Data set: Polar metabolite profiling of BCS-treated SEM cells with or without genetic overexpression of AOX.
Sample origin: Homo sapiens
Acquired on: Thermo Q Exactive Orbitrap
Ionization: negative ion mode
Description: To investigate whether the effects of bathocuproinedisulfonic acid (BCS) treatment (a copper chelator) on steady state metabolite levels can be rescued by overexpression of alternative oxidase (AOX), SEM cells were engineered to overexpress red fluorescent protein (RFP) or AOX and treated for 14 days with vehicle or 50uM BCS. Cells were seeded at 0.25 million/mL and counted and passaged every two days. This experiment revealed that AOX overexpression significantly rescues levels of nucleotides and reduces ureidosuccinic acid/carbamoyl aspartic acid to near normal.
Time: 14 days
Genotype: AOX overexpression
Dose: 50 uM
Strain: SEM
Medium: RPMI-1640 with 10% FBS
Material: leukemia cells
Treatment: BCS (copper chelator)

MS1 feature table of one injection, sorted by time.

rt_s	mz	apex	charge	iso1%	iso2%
250	198.986	6.8e5	-	-	-
251	258.998	1.4e6	-	-	-
251	140.990	1.1e6	-	-	-
251	399.960	5.5e5	-	-	-
254	206.990	1.2e6	-	-	-
254	176.984	9.0e5	-	-	-
254	364.991	8.6e5	-	-	-
254	126.986	5.8e5	-	-	-
256	184.022	1.3e6	-	-	-
256	260.969	1.1e6	-	-	-
256	291.956	7.7e5	-	-	-
256	294.960	6.6e5	-	-	-
257	229.016	1.3e6	-	-	-
257	207.982	1.1e6	-	-	-
257	155.976	1.1e6	-	-	-
258	173.006	1.3e6	-	-	-
258	197.481	1.3e6	-	-	-
258	352.980	1.1e6	-	-	-
258	246.985	1.0e6	-	-	-
258	188.984	1.0e6	-	-	-
258	159.985	8.6e5	-	-	-
260	278.983	9.4e5	-	-	-
260	812.923	1.3e6	-	-	-
260	335.016	8.4e5	-	-	-
260	283.263	6.6e5	-	-	-
261	200.013	1.2e6	-	-	-
263	189.979	8.8e5	-	-	-
264	275.013	3.7e5	-	-	-
264	257.863	8.1e5	-	-	-
266	229.016	1.4e6	-	-	-
266	255.232	7.9e5	-	-	-
267	273.961	6.2e5	-	-	-
267	154.995	1.3e6	-	-	-
269	260.969	1.2e6	-	-	-
270	233.976	1.3e6	-	-	-
270	275.012	8.7e5	-	-	-
270	246.985	8.4e5	-	-	-
271	364.992	1.1e6	-	-	-
272	139.029	1.1e6	-	-	-
273	286.971	1.1e6	-	-	-
278	353.974	9.8e5	-	-	-
279	258.026	1.0e6	-	-	-
279	189.979	1.1e6	-	-	-
280	273.961	7.4e5	-	-	-
282	458.908	1.3e6	-	-	-
282	429.935	1.3e6	-	-	-
286	228.996	1.3e6	-	-	-
286	194.011	1.2e6	-	-	-
291	353.975	1.1e6	-	-	-
292	189.979	1.2e6	-	-	-
294	129.019	8.4e5	-	-	-
294	244.006	7.7e5	-	-	-
295	243.988	1.0e6	-	-	-
295	260.969	1.3e6	-	-	-
296	229.016	1.1e6	-	-	-
296	335.016	7.9e5	-	-	-
298	261.220	7.2e5	-	-	-
298	399.960	9.5e5	-	-	-
301	198.014	1.1e6	-	-	-
302	164.018	9.5e5	-	-	-
304	199.991	1.2e6	-	-	-
305	246.985	1.1e6	-	-	-
308	263.972	7.5e5	-	-	-
310	335.015	1.1e6	-	-	-
310	155.976	1.0e6	-	-	-
313	176.984	1.2e6	-	-	-
313	228.008	1.2e6	-	-	-
314	167.988	1.2e6	-	-	-
316	108.003	1.3e6	-	-	-
317	350.953	8.0e5	-	-	-
317	88.108	1.2e6	-	-	-
317	138.943	8.1e5	-	-	-
319	205.974	1.4e6	-	-	-
326	170.991	1.4e6	-	-	-
328	273.961	7.8e5	-	-	-
329	246.985	1.2e6	-	-	-
329	275.013	1.1e6	-	-	-
329	228.008	1.1e6	-	-	-
335	138.968	1.3e6	-	-	-
335	88.218	8.7e5	-	-	-
336	151.993	1.1e6	-	-	-
339	141.985	8.9e5	-	-	-
340	278.982	1.3e6	-	-	-
340	258.099	1.2e6	-	-	-
340	212.017	1.3e6	-	-	-
340	205.974	1.2e6	-	-	-
340	173.006	1.2e6	-	-	-
342	207.982	9.8e5	-	-	-
342	199.990	8.0e5	-	-	-
343	246.985	9.4e5	-	-	-
345	273.005	1.2e6	-	-	-
345	246.020	6.2e5	-	-	-
345	416.946	6.1e5	-	-	-
346	126.986	8.4e5	-	-	-
346	593.982	4.7e5	-	-	-
346	244.007	2.9e5	-	-	-
348	289.037	8.2e5	-	-	-
348	182.995	7.2e5	-	-	-
348	178.992	5.6e5	-	-	-
348	258.090	5.6e5	-	-	-
348	90.028	4.8e5	-	-	-
348	248.973	4.6e5	-	-	-
348	299.033	3.6e5	-	-	-
348	294.993	3.4e5	-	-	-
348	588.993	2.0e5	-	-	-
349	625.951	4.5e5	-	-	-
349	595.985	3.9e5	-	-	-
349	812.922	1.1e6	-	-	-
349	273.999	9.7e5	-	-	-
349	182.999	8.0e5	-	-	-
349	165.997	5.4e5	-	-	-
349	168.008	4.5e5	-	-	-
349	183.987	4.4e5	-	-	-
349	587.995	3.6e5	-	-	-
349	288.917	2.8e5	-	-	-
349	264.160	1.6e5	-	-	-
349	246.005	1.5e5	-	-	-
350	394.752	6.4e5	-	-	-
350	426.937	4.2e5	-	-	-
351	586.992	1.3e6	-	-	-
351	157.123	1.2e6	-	-	-
351	379.978	1.0e6	-	-	-
351	122.025	5.1e5	-	-	-
351	286.919	5.0e5	-	-	-
351	76.970	2.3e5	-	-	-
351	157.087	2.2e5	-	-	-
351	348.996	1.6e5	-	-	-
352	378.970	2.2e5	-	-	-
352	123.015	1.4e6	-	-	-
352	142.998	1.3e6	-	-	-
352	75.009	7.5e5	-	-	-
352	297.047	2.8e5	-	-	-
352	165.019	2.4e5	-	-	-
352	136.040	2.1e5	-	-	-
352	227.202	2.1e5	-	-	-
352	223.028	1.8e5	-	-	-
352	291.007	1.1e5	-	-	-
352	230.019	1.1e5	-	-	-
352	136.994	1.0e5	-	-	-
354	283.264	1.3e6	-	-	-
354	101.024	5.0e5	-	-	-
354	371.066	7.3e4	-	-	-
355	395.035	2.8e5	-	-	-
355	256.236	4.5e5	-	-	-
355	151.981	3.8e5	-	-	-
355	395.167	3.0e5	-	-	-
355	93.034	2.9e5	-	-	-
355	87.045	2.6e5	-	-	-
355	129.056	2.0e5	-	-	-
355	776.962	2.0e5	-	-	-
355	74.991	1.7e5	-	-	-
355	87.996	1.6e5	-	-	-
355	165.993	1.2e5	-	-	-
355	288.040	1.2e5	-	-	-
355	563.007	1.1e5	-	-	-
355	291.974	1.1e5	-	-	-
355	84.009	9.1e4	-	-	-
356	350.004	7.6e4	-	-	-
357	115.076	7.6e5	-	-	-
357	246.023	6.9e5	-	-	-
357	108.003	3.0e5	-	-	-
357	258.089	1.1e5	-	-	-
357	201.981	1.0e5	-	-	-
358	220.179	3.3e5	-	-	-
358	219.015	2.7e5	-	-	-
358	84.332	2.6e5	-	-	-
358	84.444	9.3e4	-	-	-
360	229.977	3.2e5	-	-	-
360	161.036	2.1e5	-	-	-
360	114.019	1.8e5	-	-	-
360	393.037	1.7e5	-	-	-
360	365.055	1.5e5	-	-	-
360	418.043	1.4e5	-	-	-
360	222.982	1.3e5	-	-	-
360	185.155	1.1e5	-	-	-
361	390.036	1.2e6	-	-	-
361	242.176	1.6e5	-	-	-
361	191.039	3.1e5	-	-	-
361	112.012	2.9e5	-	-	-
361	321.001	2.4e5	-	-	-
361	339.200	1.5e5	-	-	-
361	86.033	1.5e5	-	-	-
361	200.010	8.5e4	-	-	-
361	372.956	6.1e4	-	-	-
362	311.169	3.2e5	-	-	-
362	297.153	1.1e5	-	-	-
363	87.009	1.1e6	-	-	-
363	115.003	4.5e5	-	-	-
363	144.002	3.5e5	-	-	-
363	325.184	3.2e5	1	18	-
363	193.024	2.3e5	-	-	-
363	100.012	2.3e5	-	-	-
363	113.991	2.0e5	-	-	-
363	205.035	1.9e5	-	-	-
363	135.971	1.6e5	-	-	-
363	80.779	1.3e5	-	-	-
363	527.043	1.3e5	-	-	-
363	382.063	1.2e5	-	-	-
363	95.980	9.5e4	-	-	-
364	364.052	5.4e5	-	-	-
